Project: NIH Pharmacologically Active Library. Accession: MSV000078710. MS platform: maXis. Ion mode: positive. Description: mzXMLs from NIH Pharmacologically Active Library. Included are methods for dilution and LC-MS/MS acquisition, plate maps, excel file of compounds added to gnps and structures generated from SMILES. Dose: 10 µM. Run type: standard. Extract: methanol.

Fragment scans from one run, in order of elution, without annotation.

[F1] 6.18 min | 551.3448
{"peak_list": [[156.076, 100], [313.179, 80], [465.252, 74], [287.145, 73], [135.111, 70], [127.036, 67], [287.015, 66], [297.080, 65], [526.720, 65], [190.067, 64], [491.969, 64], [169.100, 61], [431.166, 58], [218.948, 57], [352.293, 57], [269.115, 56], [143.077, 55], [195.890, 55]]}

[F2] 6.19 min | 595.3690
{"peak_list": [[509.267, 100], [243.123, 34], [171.061, 31], [127.035, 31], [511.282, 31], [469.243, 27], [155.067, 26], [227.123, 25], [271.156, 23], [142.064, 23], [331.173, 23], [200.100, 21], [199.091, 20], [330.919, 17], [259.116, 17], [102.023, 16], [142.992, 16], [150.949, 16]]}

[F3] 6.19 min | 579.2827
{"peak_list": [[301.141, 100], [302.152, 25], [240.960, 20], [303.141, 16], [364.118, 13], [458.786, 13], [216.223, 13], [376.296, 12], [302.830, 12], [353.846, 12], [292.841, 12], [142.953, 11], [170.935, 11], [183.992, 11], [201.001, 11], [375.204, 10], [107.964, 10], [157.079, 10]]}

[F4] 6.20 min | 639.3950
{"peak_list": [[639.404, 100], [243.120, 9], [171.060, 9], [133.071, 8], [493.831, 8], [190.971, 8], [465.375, 8], [182.997, 8], [183.102, 8], [232.104, 8], [214.110, 7], [293.199, 7], [513.276, 7], [556.126, 7], [538.567, 7], [144.967, 7], [342.132, 7], [554.283, 7]]}

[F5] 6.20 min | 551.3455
{"peak_list": [[551.353, 100], [465.243, 7], [156.078, 6], [287.148, 6], [425.222, 6], [199.092, 6], [466.254, 5], [124.896, 5], [313.170, 5], [98.040, 5], [188.064, 5], [185.082, 4], [187.071, 4], [213.118, 4], [407.022, 4], [143.058, 4], [186.086, 4], [303.148, 4]]}

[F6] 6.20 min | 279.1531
{"peak_list": [[149.023, 100], [150.030, 26], [172.063, 15], [121.026, 14], [131.859, 10], [103.983, 9], [186.935, 9], [212.035, 9], [96.025, 8], [144.964, 8], [148.826, 8], [154.058, 8], [48.919, 8], [216.979, 8], [83.897, 8], [139.004, 8], [196.107, 8], [201.043, 8]]}

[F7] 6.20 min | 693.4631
{"peak_list": [[693.471, 100], [419.757, 14], [691.595, 11], [330.894, 11], [490.947, 10], [363.192, 9], [178.951, 9], [324.940, 9], [193.158, 9], [302.902, 8], [438.750, 8], [216.975, 8], [404.228, 8], [412.150, 8], [133.060, 8], [301.137, 8], [403.153, 8], [402.142, 7]]}

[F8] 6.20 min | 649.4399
{"peak_list": [[649.449, 100], [385.173, 4], [541.397, 4], [158.976, 3], [261.059, 3], [537.394, 3], [527.844, 3], [280.898, 3], [315.070, 3], [582.856, 3], [129.018, 3], [190.119, 3], [397.176, 3], [560.712, 3], [575.766, 3], [631.569, 3], [409.480, 3], [403.177, 2]]}

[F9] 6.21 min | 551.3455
{"peak_list": [[465.243, 100], [127.036, 71], [199.096, 66], [313.176, 66], [171.062, 61], [287.147, 55], [155.066, 55], [111.042, 53], [331.174, 50], [142.056, 48], [184.107, 45], [218.074, 43], [186.086, 40], [215.094, 37], [211.902, 33], [157.084, 32], [303.138, 31], [465.786, 29]]}

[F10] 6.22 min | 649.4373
{"peak_list": [[215.089, 100], [265.039, 93], [538.385, 91], [454.965, 88], [517.936, 88], [316.974, 85], [608.484, 83], [216.115, 79], [641.996, 79], [110.971, 78], [227.149, 78], [504.570, 78], [535.891, 78], [438.187, 76], [641.769, 76], [131.067, 72], [458.035, 72], [158.966, 71]]}

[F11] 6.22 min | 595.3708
{"peak_list": [[509.259, 100], [155.066, 78], [223.846, 72], [302.172, 72], [147.112, 67], [592.869, 63], [356.204, 60], [422.077, 59], [431.216, 59], [268.984, 58], [319.214, 58], [510.277, 58], [393.906, 57], [511.262, 57], [217.044, 54], [228.940, 54], [302.141, 53], [436.107, 52]]}

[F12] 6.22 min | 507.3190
{"peak_list": [[421.219, 100], [112.049, 52], [135.136, 48], [139.822, 48], [505.319, 46], [259.222, 45], [301.138, 44], [182.832, 42], [142.060, 40], [199.095, 39], [290.954, 37], [386.147, 37], [490.527, 37], [398.045, 36], [469.350, 36], [500.301, 36], [243.119, 35], [464.700, 34]]}

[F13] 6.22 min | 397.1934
{"peak_list": [[135.080, 100], [119.087, 94], [107.085, 80], [205.898, 66], [149.093, 62], [110.967, 57], [145.106, 53], [134.102, 52], [155.050, 51], [173.091, 47], [223.001, 46], [328.216, 45], [97.004, 44], [216.988, 44], [145.043, 43], [233.097, 43], [385.166, 43], [133.064, 42]]}

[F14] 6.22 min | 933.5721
{"peak_list": [[537.390, 100], [538.395, 36], [419.180, 28], [539.399, 12], [540.392, 9], [487.811, 7], [486.318, 7], [522.980, 7], [401.157, 7], [259.800, 6], [420.181, 6], [329.935, 6], [472.901, 6], [375.057, 6], [145.024, 6], [408.175, 6], [532.411, 6], [326.898, 6]]}

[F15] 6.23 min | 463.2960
{"peak_list": [[463.298, 100], [377.186, 16], [185.114, 14], [127.036, 13], [215.084, 13], [428.298, 13], [301.183, 12], [144.067, 12], [267.003, 12], [377.219, 11], [238.230, 11], [320.684, 11], [337.176, 11], [421.190, 11], [216.982, 11], [236.991, 10], [171.065, 10], [443.143, 10]]}

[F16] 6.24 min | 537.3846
{"peak_list": [[537.391, 100], [369.205, 11], [216.980, 10], [385.187, 9], [198.018, 8], [88.900, 7], [403.179, 7], [133.906, 7], [367.147, 7], [261.059, 7], [322.204, 7], [249.079, 7], [259.944, 7], [301.148, 6], [440.490, 6], [389.168, 6], [314.664, 6], [133.099, 6]]}

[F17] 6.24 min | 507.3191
{"peak_list": [[507.324, 100], [421.215, 20], [381.188, 11], [155.065, 11], [243.122, 6], [257.996, 5], [142.077, 5], [407.102, 5], [112.049, 5], [259.107, 5], [266.951, 5], [406.268, 5], [265.311, 4], [305.673, 4], [215.092, 4], [307.872, 4], [213.022, 4], [247.933, 4]]}

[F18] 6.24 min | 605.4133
{"peak_list": [[605.419, 100], [315.193, 13], [256.056, 6], [481.772, 6], [139.077, 6], [537.390, 6], [179.015, 5], [339.380, 5], [461.330, 5], [358.443, 5], [519.745, 5], [429.143, 5], [300.893, 5], [562.277, 5], [262.918, 4], [297.165, 4], [349.166, 4], [538.400, 4]]}

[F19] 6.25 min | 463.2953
{"peak_list": [[463.302, 100], [377.195, 13], [156.078, 13], [201.071, 8], [185.119, 8], [181.114, 8], [425.149, 8], [199.101, 7], [328.177, 7], [219.175, 7], [111.046, 7], [336.172, 7], [127.036, 6], [108.020, 6], [439.013, 6], [200.107, 6], [460.684, 6], [157.074, 6]]}

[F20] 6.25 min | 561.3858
{"peak_list": [[502.212, 100], [535.329, 92], [544.764, 90], [436.655, 84], [287.822, 82], [331.886, 82], [224.001, 79], [534.412, 79], [243.177, 77], [279.854, 77], [339.882, 75], [220.937, 74], [139.112, 70], [331.245, 70], [393.207, 70], [447.540, 70], [255.267, 67], [290.255, 67]]}

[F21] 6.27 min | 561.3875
{"peak_list": [[561.394, 100], [491.988, 4], [305.221, 4], [110.977, 3], [429.746, 3], [558.868, 3], [313.151, 3], [289.151, 3], [315.187, 3], [393.204, 3], [440.323, 3], [502.716, 3], [520.262, 2], [121.104, 2], [291.218, 2], [353.831, 2], [381.204, 2], [283.000, 2]]}

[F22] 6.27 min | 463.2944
{"peak_list": [[463.301, 100], [197.089, 11], [171.057, 10], [143.068, 10], [320.199, 9], [127.034, 9], [300.889, 9], [162.933, 8], [333.917, 8], [298.168, 8], [325.298, 8], [171.023, 8], [194.105, 8], [344.174, 8], [337.154, 8], [243.118, 7], [295.008, 7], [382.230, 7]]}

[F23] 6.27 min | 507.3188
{"peak_list": [[505.340, 100], [321.223, 73], [171.060, 64], [107.962, 53], [188.074, 53], [235.855, 52], [155.073, 51], [331.165, 49], [140.032, 48], [199.089, 47], [381.204, 47], [121.093, 46], [343.864, 46], [145.046, 45], [428.381, 45], [272.255, 42], [315.199, 42], [421.217, 42]]}

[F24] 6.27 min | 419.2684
{"peak_list": [[419.272, 100], [238.799, 15], [339.879, 15], [168.041, 15], [321.222, 13], [325.155, 13], [333.163, 12], [395.176, 12], [360.020, 12], [127.027, 11], [199.095, 11], [405.370, 11], [189.132, 11], [279.046, 11], [293.139, 11], [416.233, 11], [155.063, 10], [254.095, 10]]}

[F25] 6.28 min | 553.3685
{"peak_list": [[551.353, 100], [117.958, 21], [313.182, 17], [171.083, 16], [349.144, 16], [548.240, 15], [507.171, 14], [291.915, 14], [441.124, 14], [133.087, 12], [156.066, 12], [380.338, 12], [264.874, 12], [186.082, 11], [297.282, 11], [358.338, 11], [452.908, 11], [177.108, 10]]}

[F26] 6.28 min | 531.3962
{"peak_list": [[105.001, 100], [143.003, 73], [385.165, 70], [95.089, 63], [161.022, 56], [529.450, 53], [252.088, 52], [185.030, 50], [374.002, 47], [279.166, 45], [129.031, 44], [278.930, 43], [143.072, 42], [369.305, 42], [116.025, 41], [385.205, 40], [124.010, 38], [219.169, 37]]}

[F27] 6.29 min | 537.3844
{"peak_list": [[537.392, 100], [369.206, 8], [212.917, 7], [403.148, 5], [342.776, 5], [218.748, 4], [177.118, 4], [505.285, 4], [89.007, 4], [234.992, 4], [253.898, 4], [386.206, 4], [198.983, 4], [535.706, 4], [271.041, 3], [501.142, 3], [212.090, 3], [225.039, 3]]}

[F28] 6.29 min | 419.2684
{"peak_list": [[419.273, 100], [174.840, 24], [246.847, 23], [127.045, 22], [349.657, 21], [353.034, 20], [318.961, 19], [373.117, 19], [416.225, 19], [405.229, 18], [144.959, 18], [342.924, 16], [216.979, 15], [399.890, 15], [133.069, 14], [171.091, 14], [376.161, 14], [272.134, 14]]}

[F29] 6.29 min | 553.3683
{"peak_list": [[551.356, 100], [313.180, 71], [354.337, 30], [553.366, 25], [251.106, 22], [382.985, 22], [408.787, 21], [111.051, 21], [313.084, 21], [469.488, 20], [219.010, 20], [232.927, 20], [163.116, 20], [383.067, 20], [282.016, 18], [285.204, 18], [351.853, 18], [467.128, 18]]}

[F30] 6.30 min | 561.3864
{"peak_list": [[234.994, 100], [212.105, 88], [455.062, 79], [215.124, 65], [386.198, 64], [403.184, 63], [318.908, 61], [398.315, 57], [375.250, 56], [390.174, 56], [355.030, 55], [385.165, 55], [144.957, 53], [350.219, 53], [441.113, 53], [389.168, 52], [283.180, 51], [227.134, 49]]}

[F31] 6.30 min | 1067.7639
{"peak_list": [[553.381, 100], [313.179, 41], [554.384, 31], [537.384, 19], [555.396, 15], [314.181, 10], [371.168, 9], [181.042, 8], [538.402, 8], [553.472, 8], [321.005, 7], [549.448, 7], [259.723, 7], [368.044, 7], [515.628, 7], [554.301, 7], [272.883, 7], [868.156, 7]]}

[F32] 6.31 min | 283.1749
{"peak_list": [[212.092, 100], [197.070, 83], [227.119, 36], [195.092, 25], [169.076, 24], [180.064, 23], [211.087, 23], [183.055, 22], [171.065, 18], [213.097, 18], [107.048, 17], [109.894, 17], [143.051, 17], [252.113, 16], [184.965, 15], [156.080, 15], [196.062, 15], [223.102, 14]]}

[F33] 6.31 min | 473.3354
{"peak_list": [[251.917, 100], [237.009, 98], [283.177, 93], [199.154, 92], [453.777, 92], [349.185, 88], [105.072, 86], [195.038, 85], [213.088, 85], [389.215, 85], [454.286, 78], [341.028, 76], [339.046, 75], [387.243, 75], [313.151, 73], [109.106, 71], [390.127, 71], [411.233, 71]]}

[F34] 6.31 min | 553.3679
{"peak_list": [[313.179, 100], [553.373, 62], [551.356, 41], [107.920, 40], [350.901, 35], [148.128, 34], [301.141, 31], [235.174, 31], [174.148, 29], [302.147, 28], [272.876, 28], [298.293, 28], [379.042, 28], [273.024, 25], [351.715, 25], [354.346, 25], [379.228, 25], [551.424, 25]]}

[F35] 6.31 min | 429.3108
{"peak_list": [[429.316, 100], [186.090, 11], [361.975, 11], [109.032, 10], [176.978, 9], [327.150, 8], [228.131, 8], [249.088, 8], [275.070, 8], [182.964, 8], [219.010, 8], [242.135, 8], [244.208, 8], [65.050, 8], [348.066, 8], [413.274, 7], [132.074, 7], [197.920, 7]]}

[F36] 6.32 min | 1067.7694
{"peak_list": [[553.387, 100], [313.179, 73], [537.382, 29], [554.387, 23], [314.184, 17], [538.399, 17], [636.781, 15], [73.066, 15], [270.979, 12], [555.381, 12], [539.389, 11], [488.814, 11], [850.646, 11], [372.168, 11], [481.776, 11], [172.142, 10], [303.262, 9], [228.889, 9]]}

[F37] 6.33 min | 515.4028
{"peak_list": [[143.015, 100], [115.020, 93], [104.999, 50], [133.031, 33], [161.029, 23], [89.004, 22], [50.018, 19], [116.025, 18], [119.012, 15], [91.976, 14], [388.305, 14], [267.143, 13], [155.068, 13], [213.941, 13], [293.199, 12], [366.419, 12], [144.014, 12], [148.928, 12]]}

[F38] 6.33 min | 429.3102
{"peak_list": [[188.968, 100], [121.101, 62], [266.330, 61], [107.968, 60], [93.110, 58], [92.058, 57], [120.994, 57], [198.971, 56], [242.172, 55], [286.685, 55], [227.029, 50], [232.948, 50], [311.286, 49], [326.225, 49], [206.149, 48], [117.955, 46], [234.982, 46], [282.177, 44]]}

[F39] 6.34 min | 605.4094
{"peak_list": [[537.394, 100], [366.880, 82], [260.949, 78], [533.300, 78], [466.139, 73], [495.269, 73], [229.187, 72], [293.163, 67], [345.346, 67], [581.362, 66], [567.258, 64], [208.146, 63], [427.245, 61], [523.021, 61], [538.435, 58], [541.804, 58], [291.215, 57], [361.207, 57]]}

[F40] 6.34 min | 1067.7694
{"peak_list": [[553.386, 100], [313.175, 52], [554.390, 36], [314.180, 33], [537.395, 18], [550.890, 14], [538.401, 10], [555.362, 10], [556.448, 9], [128.950, 9], [226.944, 9], [552.681, 9], [538.391, 9], [344.850, 9], [394.811, 9], [514.386, 9], [207.157, 8], [302.127, 8]]}

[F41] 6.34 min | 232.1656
{"peak_list": [[232.169, 100], [216.135, 99], [217.145, 59], [202.123, 38], [218.147, 17], [146.103, 16], [132.075, 15], [207.089, 13], [147.118, 12], [68.082, 11], [175.098, 10], [132.088, 10], [159.116, 8], [174.130, 8], [145.103, 8], [155.065, 8], [134.055, 8], [187.096, 8]]}

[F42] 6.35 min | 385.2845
{"peak_list": [[229.091, 100], [140.999, 92], [308.967, 82], [383.765, 77], [116.114, 76], [169.015, 76], [231.077, 73], [368.361, 73], [305.095, 71], [211.080, 69], [147.088, 68], [311.298, 68], [217.126, 66], [234.991, 66], [257.128, 65], [296.199, 65], [107.087, 63], [229.136, 61]]}

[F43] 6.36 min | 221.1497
{"peak_list": [[111.081, 100], [121.102, 98], [137.100, 96], [109.102, 95], [163.112, 88], [138.067, 68], [145.103, 68], [137.061, 63], [119.082, 60], [105.068, 57], [145.067, 51], [117.069, 50], [147.113, 50], [133.102, 48], [107.086, 47], [115.057, 46], [135.082, 44], [95.052, 43]]}

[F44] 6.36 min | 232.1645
{"peak_list": [[232.168, 100], [216.136, 85], [217.144, 29], [207.090, 23], [186.084, 17], [218.143, 16], [202.117, 14], [216.188, 14], [148.082, 12], [59.934, 11], [144.081, 11], [147.083, 11], [201.110, 11], [121.060, 10], [147.119, 10], [175.166, 10], [205.781, 10], [107.068, 10]]}

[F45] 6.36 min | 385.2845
{"peak_list": [[116.109, 100], [62.898, 61], [323.114, 61], [245.960, 60], [368.345, 60], [323.216, 59], [344.141, 57], [131.072, 55], [218.910, 54], [220.116, 54], [272.150, 54], [316.205, 54], [341.120, 54], [365.319, 54], [97.059, 52], [224.099, 52], [233.079, 52], [176.943, 51]]}

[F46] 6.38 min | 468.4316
{"peak_list": [[311.294, 100], [368.351, 90], [369.351, 34], [468.438, 27], [312.296, 25], [328.321, 18], [102.091, 12], [313.300, 9], [123.117, 6], [412.368, 6], [329.325, 5], [395.375, 4], [370.359, 4], [86.867, 3], [368.294, 3], [96.095, 3], [284.918, 3], [89.926, 3]]}

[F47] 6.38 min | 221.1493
{"peak_list": [[137.096, 100], [105.072, 90], [109.104, 72], [133.101, 70], [95.048, 49], [107.085, 49], [175.152, 48], [82.953, 47], [115.944, 47], [145.122, 45], [119.083, 44], [135.080, 43], [144.959, 43], [147.078, 43], [158.069, 43], [138.065, 42], [173.089, 42], [191.086, 42]]}

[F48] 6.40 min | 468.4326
{"peak_list": [[311.294, 100], [368.352, 62], [102.091, 31], [312.296, 24], [369.355, 21], [328.319, 14], [468.437, 13], [123.116, 5], [412.378, 4], [370.353, 4], [103.096, 3], [313.303, 3], [128.104, 3], [124.117, 3], [394.363, 3], [310.307, 2], [395.367, 2], [329.323, 2]]}

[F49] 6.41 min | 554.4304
{"peak_list": [[340.320, 100], [283.262, 78], [341.328, 43], [123.115, 29], [284.266, 27], [313.178, 25], [102.093, 15], [217.968, 12], [513.475, 11], [312.159, 10], [322.151, 10], [289.906, 9], [283.214, 9], [213.824, 9], [256.940, 9], [340.768, 9], [119.086, 9], [278.322, 9]]}

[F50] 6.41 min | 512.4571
{"peak_list": [[143.016, 100], [104.999, 27], [115.023, 23], [311.294, 20], [144.020, 19], [89.006, 15], [123.963, 14], [90.013, 13], [371.021, 13], [284.099, 12], [311.206, 11], [66.043, 11], [77.948, 11], [150.961, 11], [161.033, 11], [289.015, 11], [133.032, 10], [404.204, 10]]}

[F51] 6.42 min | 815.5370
{"peak_list": [[537.394, 100], [538.394, 57], [539.395, 22], [468.452, 15], [298.237, 14], [381.153, 14], [539.015, 13], [116.097, 12], [385.428, 12], [488.181, 12], [358.873, 11], [379.217, 11], [299.948, 10], [296.840, 10], [460.078, 10], [536.518, 10], [553.360, 10], [561.679, 10]]}

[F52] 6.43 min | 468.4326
{"peak_list": [[311.291, 100], [368.350, 63], [312.296, 25], [369.352, 21], [102.091, 14], [328.318, 6], [128.106, 5], [329.330, 5], [123.114, 4], [121.104, 4], [76.011, 4], [111.121, 4], [308.285, 4], [164.147, 3], [103.095, 3], [91.005, 3], [219.051, 3], [101.061, 3]]}

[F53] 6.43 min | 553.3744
{"peak_list": [[340.318, 100], [283.262, 76], [313.180, 68], [284.261, 40], [341.324, 38], [314.180, 26], [312.176, 24], [228.100, 24], [329.104, 23], [553.379, 22], [156.041, 21], [338.101, 19], [322.104, 19], [123.118, 18], [95.009, 17], [285.278, 16], [366.326, 16], [161.134, 16]]}

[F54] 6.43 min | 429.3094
{"peak_list": [[414.695, 100], [263.098, 92], [294.191, 92], [276.773, 87], [181.009, 85], [234.988, 85], [295.839, 83], [135.051, 81], [216.988, 81], [345.816, 81], [281.078, 79], [199.146, 77], [216.129, 77], [235.996, 77], [315.169, 75], [103.956, 74], [214.150, 74], [368.373, 74]]}

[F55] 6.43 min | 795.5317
{"peak_list": [[795.541, 100], [385.171, 15], [537.408, 15], [312.025, 14], [458.806, 13], [629.764, 12], [219.172, 12], [421.709, 12], [535.895, 12], [538.408, 12], [278.228, 10], [354.272, 10], [512.492, 10], [143.010, 10], [667.387, 10], [453.056, 10], [452.049, 10], [471.772, 10]]}

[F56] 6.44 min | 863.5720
{"peak_list": [[537.396, 100], [538.393, 98], [349.177, 85], [350.183, 45], [795.557, 35], [369.355, 34], [102.092, 30], [230.276, 29], [389.078, 28], [214.908, 27], [527.259, 26], [349.285, 26], [350.285, 26], [534.399, 25], [572.323, 25], [539.391, 24], [231.953, 23], [368.338, 22]]}

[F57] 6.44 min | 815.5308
{"peak_list": [[537.391, 100], [538.397, 63], [477.274, 20], [301.149, 15], [427.784, 14], [431.877, 14], [541.401, 14], [490.990, 13], [406.167, 13], [424.841, 12], [304.303, 12], [598.660, 12], [811.499, 11], [233.073, 11], [338.200, 11], [368.338, 11], [520.466, 11], [523.276, 11]]}

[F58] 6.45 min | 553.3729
{"peak_list": [[313.182, 100], [340.322, 70], [283.260, 59], [145.053, 37], [301.152, 34], [248.972, 34], [322.915, 33], [367.353, 30], [259.248, 29], [146.955, 28], [102.086, 28], [99.949, 27], [301.107, 26], [312.170, 26], [314.183, 26], [288.930, 26], [213.871, 25], [550.419, 25]]}

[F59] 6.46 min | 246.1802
{"peak_list": [[230.154, 100], [246.184, 73], [231.161, 40], [216.138, 21], [215.131, 21], [232.160, 14], [175.129, 6], [214.123, 6], [203.120, 5], [221.096, 5], [189.109, 4], [182.233, 4], [97.995, 4], [187.102, 4], [98.133, 4], [132.082, 4], [158.076, 4], [224.931, 4]]}

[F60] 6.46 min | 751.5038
{"peak_list": [[236.170, 100], [709.383, 86], [537.384, 71], [538.405, 66], [607.277, 54], [697.343, 54], [179.094, 53], [682.553, 52], [330.101, 50], [368.350, 50], [613.645, 50], [355.866, 49], [584.395, 47], [617.616, 47], [574.472, 46], [739.419, 46], [345.949, 43], [748.532, 43]]}

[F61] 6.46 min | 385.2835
{"peak_list": [[255.977, 100], [198.032, 90], [185.119, 86], [166.070, 85], [247.185, 85], [108.928, 81], [348.783, 80], [220.875, 75], [176.076, 73], [216.970, 73], [146.996, 71], [311.297, 71], [217.196, 69], [246.925, 69], [285.964, 69], [186.052, 66], [280.837, 66], [321.983, 66]]}

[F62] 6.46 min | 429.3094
{"peak_list": [[427.373, 100], [111.113, 71], [314.173, 70], [113.088, 69], [127.011, 67], [135.929, 66], [284.133, 64], [188.984, 63], [137.133, 62], [249.132, 62], [123.116, 60], [302.158, 60], [216.976, 59], [411.282, 59], [173.054, 58], [121.031, 56], [214.156, 56], [427.290, 55]]}

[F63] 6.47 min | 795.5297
{"peak_list": [[385.174, 100], [537.401, 100], [536.374, 89], [732.414, 84], [349.054, 67], [539.010, 66], [296.853, 64], [329.093, 64], [368.720, 64], [727.442, 64], [337.121, 59], [793.478, 59], [450.303, 58], [590.865, 58], [614.721, 58], [185.046, 56], [386.190, 56], [404.176, 56]]}

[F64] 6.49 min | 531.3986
{"peak_list": [[143.012, 100], [105.001, 67], [385.179, 58], [112.998, 39], [105.998, 38], [314.120, 37], [247.185, 36], [144.954, 33], [106.998, 29], [110.967, 29], [201.015, 28], [216.979, 28], [246.190, 28], [387.188, 28], [412.279, 28], [229.223, 27], [388.172, 27], [123.968, 26]]}

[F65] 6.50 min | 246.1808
{"peak_list": [[230.153, 100], [246.183, 93], [231.157, 41], [216.138, 23], [200.111, 18], [221.108, 17], [232.160, 13], [215.131, 13], [212.966, 10], [66.978, 9], [121.091, 9], [203.131, 9], [62.089, 9], [156.078, 9], [202.138, 9], [135.115, 9], [106.063, 8], [101.951, 8]]}

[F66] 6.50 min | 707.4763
{"peak_list": [[707.485, 100], [580.628, 9], [137.098, 9], [316.067, 7], [140.150, 7], [193.086, 7], [240.064, 7], [341.230, 7], [405.762, 7], [410.144, 6], [525.293, 6], [526.943, 6], [445.841, 6], [240.907, 6], [662.449, 6], [465.151, 6], [573.066, 6], [233.182, 6]]}

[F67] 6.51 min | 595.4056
{"peak_list": [[309.203, 100], [385.168, 77], [537.376, 37], [446.190, 32], [310.198, 31], [213.167, 30], [313.228, 27], [133.089, 26], [307.248, 26], [216.984, 25], [322.901, 25], [266.070, 25], [303.152, 25], [202.126, 24], [178.062, 23], [239.091, 23], [330.199, 23], [361.226, 23]]}

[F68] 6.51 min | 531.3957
{"peak_list": [[105.001, 100], [143.014, 73], [345.209, 29], [385.157, 28], [235.000, 25], [216.977, 24], [104.868, 20], [186.011, 20], [107.968, 19], [169.188, 19], [405.173, 17], [505.299, 17], [161.129, 17], [309.193, 17], [133.032, 16], [529.413, 16], [253.005, 15], [106.996, 15]]}

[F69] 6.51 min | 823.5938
{"peak_list": [[537.392, 100], [538.393, 36], [486.959, 13], [281.261, 13], [306.254, 11], [307.153, 10], [279.082, 10], [430.288, 10], [621.346, 9], [257.182, 9], [577.324, 9], [790.012, 9], [539.472, 9], [539.296, 9], [540.401, 9], [256.225, 8], [305.165, 8], [509.306, 8]]}

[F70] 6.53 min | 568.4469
{"peak_list": [[368.352, 100], [311.296, 53], [369.353, 23], [312.294, 15], [123.119, 14], [102.090, 13], [328.326, 10], [370.358, 9], [124.118, 9], [128.110, 8], [568.449, 8], [362.923, 7], [179.183, 6], [192.023, 5], [253.160, 5], [311.094, 5], [95.087, 5], [156.897, 5]]}

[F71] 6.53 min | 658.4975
{"peak_list": [[326.265, 100], [393.354, 90], [403.190, 87], [129.937, 85], [404.192, 82], [527.008, 82], [219.003, 80], [367.075, 80], [440.323, 79], [617.404, 79], [296.024, 74], [616.410, 72], [198.969, 69], [537.399, 69], [144.962, 67], [216.976, 67], [134.081, 66], [387.180, 64]]}

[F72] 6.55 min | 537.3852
{"peak_list": [[144.964, 100], [369.213, 78], [236.004, 61], [484.773, 60], [216.988, 59], [234.998, 59], [386.162, 58], [493.105, 57], [391.098, 52], [516.496, 51], [535.337, 51], [488.844, 50], [128.981, 49], [180.981, 49], [343.820, 49], [416.391, 49], [457.798, 48], [390.166, 47]]}

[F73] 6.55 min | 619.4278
{"peak_list": [[409.137, 100], [438.242, 90], [240.960, 85], [144.962, 84], [577.336, 81], [437.237, 80], [437.206, 78], [579.331, 76], [236.014, 73], [331.205, 70], [315.345, 64], [321.122, 64], [329.938, 63], [385.979, 62], [236.941, 60], [554.427, 60], [216.987, 59], [242.950, 59]]}

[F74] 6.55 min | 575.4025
{"peak_list": [[575.408, 100], [177.123, 3], [393.191, 3], [57.889, 3], [168.061, 3], [318.201, 2], [355.228, 2], [321.126, 2], [335.661, 2], [411.168, 2], [535.379, 2], [421.255, 2], [247.182, 2], [388.219, 2], [240.960, 2], [328.137, 2], [394.795, 2], [133.096, 2]]}
